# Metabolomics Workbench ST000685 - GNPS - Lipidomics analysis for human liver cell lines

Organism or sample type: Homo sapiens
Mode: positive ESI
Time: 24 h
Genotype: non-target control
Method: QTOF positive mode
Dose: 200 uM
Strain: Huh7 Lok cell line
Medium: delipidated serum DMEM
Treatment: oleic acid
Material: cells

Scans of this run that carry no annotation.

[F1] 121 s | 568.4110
> 184.073(13)
> 492.343(7)
> 510.355(100)
> 568.406(12)

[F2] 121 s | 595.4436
> 71.074(1)
> 86.096(19)
> 198.088(1)
> 451.220(2)
> 510.354(6)
> 524.369(7)
> 532.328(1)
> 554.317(1)
> 593.517(1)
> 595.445(100)

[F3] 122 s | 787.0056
> 473.262(26)
> 474.262(4)
> 532.336(100)
> 533.341(18)
> 787.011(15)

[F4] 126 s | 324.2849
> 55.059(1)
> 59.050(1)
> 81.071(1)
> 101.059(1)
> 115.075(1)
> 136.076(1)
> 149.022(27)
> 187.108(1)
> 191.178(2)
> 205.085(12)
> 251.183(1)
> 263.979(2)
> 264.200(2)
> 266.187(1)
> 279.158(13)
> 282.180(2)
> 289.204(3)
> 289.255(3)
> 305.903(2)
> 306.244(1)
> 307.160(1)
> 324.287(100)

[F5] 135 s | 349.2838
> 135.077(2)
> 137.008(1)
> 149.050(3)
> 177.073(4)
> 233.131(1)
> 244.888(3)
> 268.875(1)
> 286.895(4)
> 296.912(4)
> 314.925(4)
> 331.277(2)
> 331.950(1)
> 349.281(100)

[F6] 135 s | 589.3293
> 59.062(13)
> 185.080(1)
> 186.081(1)
> 285.242(1)
> 311.253(24)
> 314.278(2)
> 316.146(2)
> 330.160(2)
> 426.326(16)
> 441.317(1)
> 442.318(13)
> 442.349(1)
> 529.148(1)
> 529.223(7)
> 529.370(2)
> 545.111(2)
> 554.374(13)
> 572.391(2)
> 587.538(3)
> 589.327(100)

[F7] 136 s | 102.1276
> 58.067(5)
> 60.047(100)
> 60.083(28)
> 74.097(3)
> 102.129(99)

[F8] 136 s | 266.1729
> 59.050(4)
> 65.039(2)
> 94.039(3)
> 115.074(5)
> 123.040(4)
> 149.023(40)
> 150.026(57)
> 206.089(10)
> 207.153(4)
> 266.172(100)

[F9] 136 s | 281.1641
> 122.029(6)
> 123.033(5)
> 149.023(60)
> 150.026(100)
> 151.027(96)
> 205.087(6)
> 206.090(11)
> 207.092(18)
> 281.160(14)

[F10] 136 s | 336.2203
> 57.073(3)
> 151.095(7)
> 295.195(100)
> 313.205(60)
> 319.283(12)
> 319.298(8)
> 336.220(7)

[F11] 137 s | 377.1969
> 98.975(5)
> 214.953(3)
> 256.963(100)
> 274.975(28)
> 295.195(61)
> 313.202(26)
> 317.019(3)
> 331.237(6)
> 377.197(81)

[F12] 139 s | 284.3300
> 57.076(1)
> 60.082(2)
> 95.085(1)
> 114.959(1)
> 121.030(1)
> 136.116(1)
> 149.022(11)
> 266.259(1)
> 267.230(1)
> 284.330(100)

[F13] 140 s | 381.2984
> 83.085(4)
> 88.117(4)
> 89.059(4)
> 102.127(8)
> 121.032(13)
> 135.115(5)
> 149.057(10)
> 203.140(6)
> 223.150(3)
> 231.177(12)
> 260.954(26)
> 298.957(11)
> 321.209(100)
> 331.265(11)
> 339.222(55)
> 363.245(4)

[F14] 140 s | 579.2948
> 301.140(100)
> 449.288(4)
> 577.638(5)
> 579.294(21)

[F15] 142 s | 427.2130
> 59.063(1)
> 105.027(2)
> 149.021(1)
> 262.981(2)
> 307.229(2)
> 324.327(26)
> 325.206(1)
> 325.239(2)
> 326.205(3)
> 341.134(2)
> 344.219(2)
> 344.984(3)
> 345.209(4)
> 367.113(2)
> 367.168(2)
> 367.197(5)
> 383.180(3)
> 385.200(3)
> 409.265(1)
> 409.336(2)
> 410.293(2)
> 427.212(100)

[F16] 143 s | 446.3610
> 133.102(4)
> 135.076(4)
> 179.104(5)
> 299.255(7)
> 325.206(9)
> 326.205(11)
> 344.217(4)
> 345.209(100)
> 345.239(4)
> 363.221(18)
> 365.319(4)
> 383.327(20)
> 384.382(7)
> 386.227(6)
> 405.222(13)
> 405.276(3)
> 411.305(4)
> 411.326(26)
> 429.324(7)
> 446.363(39)

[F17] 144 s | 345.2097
> 55.057(1)
> 107.084(2)
> 135.014(4)
> 173.043(1)
> 178.114(2)
> 217.107(4)
> 229.103(4)
> 251.997(12)
> 262.983(15)
> 285.167(25)
> 303.179(17)
> 328.012(7)
> 328.081(32)
> 328.243(5)
> 328.998(10)
> 345.210(100)

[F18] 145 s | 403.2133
> 284.266(3)
> 321.209(66)
> 339.220(13)
> 343.199(6)
> 362.238(5)
> 384.943(4)
> 403.210(100)

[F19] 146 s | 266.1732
> 149.023(35)
> 150.026(39)
> 206.087(2)
> 266.172(100)

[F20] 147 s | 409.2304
> 321.209(4)
> 327.225(100)
> 392.347(4)
> 409.230(56)

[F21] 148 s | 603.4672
> 321.209(100)
> 339.218(32)
> 542.224(4)
> 603.463(78)

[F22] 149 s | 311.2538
> 73.077(4)
> 162.124(5)
> 282.278(100)
> 311.253(68)

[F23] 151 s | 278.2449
> 149.022(100)
> 205.084(26)
> 278.245(18)

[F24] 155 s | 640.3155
> 338.027(1)
> 339.028(2)
> 394.092(2)
> 395.090(2)
> 396.093(1)
> 471.127(1)
> 526.180(2)
> 527.187(5)
> 528.188(9)
> 582.244(1)
> 583.250(11)
> 584.251(38)
> 640.315(100)

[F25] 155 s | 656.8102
> 525.178(6)
> 527.184(3)
> 528.191(3)
> 581.242(35)
> 582.247(8)
> 583.249(14)
> 584.251(21)
> 637.304(100)
> 638.309(19)
> 639.311(20)
> 640.312(53)
> 648.296(4)
> 654.332(11)
> 656.811(19)

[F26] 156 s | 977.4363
> 659.285(100)
> 660.288(14)
> 977.435(65)

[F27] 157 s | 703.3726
> 643.311(100)
> 661.322(84)
> 662.298(99)
> 703.372(5)

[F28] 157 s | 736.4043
> 100.112(13)
> 184.073(1)
> 325.086(1)
> 637.310(2)
> 656.285(6)
> 659.298(1)
> 665.286(2)
> 670.171(1)
> 676.266(1)
> 676.788(2)
> 714.770(3)
> 736.410(100)

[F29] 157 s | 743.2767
> 659.285(8)
> 660.297(5)
> 661.292(27)
> 699.279(100)

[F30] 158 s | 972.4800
> 581.244(11)
> 637.307(100)
> 638.310(17)
> 654.333(29)
> 655.336(5)
> 972.484(17)

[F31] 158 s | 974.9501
> 581.244(14)
> 637.306(100)
> 638.310(17)
> 654.333(15)
> 659.288(75)
> 660.291(10)
> 974.960(61)

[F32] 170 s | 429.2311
> 88.113(3)
> 184.071(1)
> 295.191(2)
> 309.205(1)
> 309.276(1)
> 310.281(5)
> 311.288(2)
> 312.294(1)
> 312.311(1)
> 313.203(3)
> 347.225(4)
> 365.237(2)
> 368.975(1)
> 369.162(2)
> 369.214(1)
> 369.251(1)
> 379.314(1)
> 387.212(1)
> 388.264(1)
> 412.310(1)
> 415.931(1)
> 429.230(100)

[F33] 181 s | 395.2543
> 81.068(3)
> 95.087(2)
> 99.983(1)
> 133.086(1)
> 135.116(2)
> 163.149(4)
> 195.124(5)
> 196.122(2)
> 211.165(3)
> 217.194(2)
> 292.940(2)
> 321.212(3)
> 321.241(2)
> 334.919(5)
> 335.225(11)
> 335.253(3)
> 341.273(3)
> 353.942(3)
> 363.321(2)
> 376.866(2)
> 378.328(9)
> 395.253(100)

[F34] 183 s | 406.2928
> 149.022(2)
> 248.159(17)
> 266.171(40)
> 283.262(11)
> 329.248(3)
> 387.970(2)
> 388.250(2)
> 389.316(5)
> 406.292(100)

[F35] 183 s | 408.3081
> 81.019(14)
> 94.026(6)
> 136.072(3)
> 150.087(5)
> 164.103(6)
> 178.119(7)
> 192.135(5)
> 195.121(5)
> 206.151(10)
> 220.167(6)
> 221.174(67)
> 222.182(7)
> 236.161(4)
> 248.160(5)
> 249.169(5)
> 250.177(100)
> 266.172(38)
> 362.303(24)
> 391.338(4)
> 406.293(18)
> 408.309(77)

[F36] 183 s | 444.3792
> 59.062(100)
> 88.112(3)
> 311.293(13)
> 427.380(4)
> 444.379(100)

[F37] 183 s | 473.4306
> 59.062(4)
> 88.112(100)
> 473.431(51)

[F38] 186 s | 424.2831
> 58.068(2)
> 96.993(3)
> 140.140(5)
> 222.124(3)
> 222.130(3)
> 237.148(41)
> 239.147(6)
> 265.143(5)
> 266.150(16)
> 282.144(2)
> 285.295(3)
> 310.140(3)
> 323.225(17)
> 341.234(8)
> 382.310(2)
> 383.242(8)
> 392.319(3)
> 396.345(2)
> 407.333(3)
> 407.348(3)
> 422.269(11)
> 424.281(100)

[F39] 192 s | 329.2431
> 57.072(1)
> 58.076(2)
> 71.087(1)
> 85.102(1)
> 95.084(1)
> 98.984(10)
> 165.128(1)
> 174.990(3)
> 176.989(2)
> 177.011(1)
> 251.002(3)
> 252.999(7)
> 269.240(2)
> 273.269(1)
> 287.151(1)
> 311.314(1)
> 312.305(1)
> 312.323(2)
> 329.242(100)

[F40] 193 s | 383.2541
> 273.255(5)
> 291.268(4)
> 301.140(54)
> 309.207(10)
> 323.225(87)
> 327.225(9)
> 341.235(21)
> 359.245(4)
> 365.301(3)
> 383.256(100)

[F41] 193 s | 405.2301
> 85.103(2)
> 89.060(3)
> 149.022(5)
> 163.149(3)
> 323.227(69)
> 327.295(16)
> 341.236(34)
> 345.300(4)
> 359.253(5)
> 405.229(100)

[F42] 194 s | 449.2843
> 104.992(10)
> 367.282(100)
> 389.261(25)
> 449.282(41)

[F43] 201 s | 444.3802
> 59.062(72)
> 185.117(3)
> 199.173(3)
> 310.213(7)
> 311.294(6)
> 395.342(4)
> 427.373(2)
> 444.377(100)

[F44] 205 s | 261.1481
> 98.974(100)
> 99.979(30)
> 128.958(15)
> 140.001(28)
> 141.004(23)
> 158.995(20)
> 159.036(12)
> 159.995(12)
> 160.037(14)
> 177.008(8)

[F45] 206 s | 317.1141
> 98.974(10)
> 133.103(5)
> 135.080(4)
> 163.109(11)
> 190.954(9)
> 214.955(16)
> 256.966(88)
> 274.974(18)
> 317.116(100)

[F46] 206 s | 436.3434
> 149.023(100)
> 167.032(11)
> 251.049(3)
> 279.051(5)
> 279.157(8)
> 376.260(11)
> 391.282(57)
> 419.369(10)
> 436.344(83)

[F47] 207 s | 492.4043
> 88.113(5)
> 102.127(100)
> 251.048(12)
> 307.110(18)
> 363.175(51)
> 380.171(5)
> 397.075(4)
> 419.230(21)
> 419.254(6)
> 432.238(13)
> 432.252(8)
> 433.274(12)
> 436.234(7)
> 475.295(52)
> 475.397(5)
> 492.403(47)

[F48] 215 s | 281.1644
> 121.027(4)
> 122.031(6)
> 149.023(53)
> 150.026(78)
> 151.027(100)
> 205.085(3)
> 206.089(5)
> 207.091(11)
> 281.165(11)

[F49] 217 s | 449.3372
> 59.062(100)
> 431.349(5)

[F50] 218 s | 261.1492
> 98.976(100)
> 99.979(27)
> 107.049(7)
> 116.990(8)
> 128.950(4)
> 140.002(24)
> 141.003(38)
> 141.035(8)
> 158.995(34)
> 159.031(34)
> 159.051(4)
> 160.003(18)
> 160.034(11)
> 174.109(19)
> 180.977(5)
> 192.959(5)
> 200.059(5)
> 200.069(5)
> 201.033(5)
> 243.116(5)

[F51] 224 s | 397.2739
> 59.064(21)
> 102.126(3)
> 109.100(17)
> 123.115(7)
> 155.028(8)
> 173.044(100)
> 183.172(16)
> 211.133(4)
> 276.943(15)
> 285.168(92)
> 323.228(16)
> 333.238(6)
> 337.248(6)
> 337.304(11)
> 338.864(11)
> 338.966(34)
> 355.251(21)
> 379.839(12)
> 380.249(12)

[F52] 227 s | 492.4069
> 102.127(100)
> 149.022(4)
> 248.156(5)
> 251.046(10)
> 307.108(21)
> 363.172(43)
> 372.233(3)
> 380.171(5)
> 419.232(29)
> 436.230(8)
> 475.182(4)
> 475.297(65)
> 492.400(42)

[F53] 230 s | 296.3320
> 57.071(2)
> 69.070(3)
> 97.101(2)
> 121.026(2)
> 149.022(57)
> 166.008(2)
> 167.033(2)
> 184.019(3)
> 205.085(8)
> 240.081(2)
> 279.157(8)
> 279.178(3)
> 296.330(100)

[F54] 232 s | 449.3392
> 59.062(100)
> 369.298(4)
> 389.352(3)
> 431.341(8)

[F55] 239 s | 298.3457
> 57.072(3)
> 71.087(3)
> 85.100(2)
> 98.976(4)
> 130.937(3)
> 136.919(2)
> 149.023(2)
> 150.027(3)
> 187.000(7)
> 196.917(4)
> 207.087(2)
> 216.953(2)
> 221.153(2)
> 240.936(1)
> 243.067(2)
> 256.964(19)
> 257.007(3)
> 274.976(6)
> 280.234(3)
> 281.214(2)
> 281.249(1)
> 298.346(100)

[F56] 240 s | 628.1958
> 207.032(5)
> 223.062(28)
> 225.042(3)
> 241.073(3)
> 266.999(16)
> 281.051(15)
> 285.008(4)
> 297.081(7)
> 299.059(3)
> 341.017(17)
> 355.069(84)
> 359.027(4)
> 371.100(100)
> 389.109(4)
> 415.253(4)
> 429.089(15)
> 445.120(26)
> 586.300(3)
> 593.155(7)
> 611.168(8)
> 611.485(4)
> 628.193(71)

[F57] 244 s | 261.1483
> 54.986(5)
> 98.975(100)
> 99.979(6)
> 140.000(51)
> 141.006(20)
> 158.994(19)
> 159.033(5)
> 159.995(5)
> 160.034(42)
> 201.064(36)
> 219.072(32)
> 226.182(6)

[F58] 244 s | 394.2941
> 113.132(4)
> 121.030(9)
> 122.032(4)
> 149.023(100)
> 150.026(66)
> 151.028(74)
> 152.030(24)
> 167.034(7)
> 168.038(4)
> 169.039(15)
> 170.044(6)
> 195.121(4)
> 263.157(3)
> 281.162(4)
> 282.169(8)
> 377.326(7)
> 394.295(38)

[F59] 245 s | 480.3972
> 88.112(100)
> 89.117(38)
> 90.093(4)
> 90.120(6)
> 123.121(4)
> 167.992(5)
> 414.267(5)
> 462.255(5)
> 463.392(4)
> 480.391(72)

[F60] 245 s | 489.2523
> 71.087(2)
> 160.991(10)
> 169.086(2)
> 178.997(4)
> 204.979(29)
> 222.990(1)
> 240.999(6)
> 265.002(4)
> 273.117(7)
> 283.018(6)
> 291.122(3)
> 309.133(4)
> 317.106(50)
> 335.113(17)
> 335.129(9)
> 353.126(11)
> 377.126(12)
> 395.137(2)
> 489.248(100)

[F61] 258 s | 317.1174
> 98.975(15)
> 128.956(4)
> 135.115(6)
> 172.946(7)
> 214.953(6)
> 216.915(3)
> 256.962(94)
> 258.248(6)
> 274.976(23)
> 299.173(7)
> 317.115(100)

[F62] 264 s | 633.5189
> 166.069(2)
> 319.231(1)
> 362.289(2)
> 375.298(4)
> 389.309(1)
> 417.341(1)
> 431.369(1)
> 445.381(1)
> 459.398(2)
> 473.411(1)
> 502.443(2)
> 517.437(4)
> 531.447(31)
> 545.464(9)
> 559.479(8)
> 615.505(8)
> 631.483(2)
> 633.517(100)

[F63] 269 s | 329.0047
> 98.985(47)
> 174.991(13)
> 176.989(7)
> 251.002(9)
> 252.996(33)
> 312.326(100)
> 329.006(16)
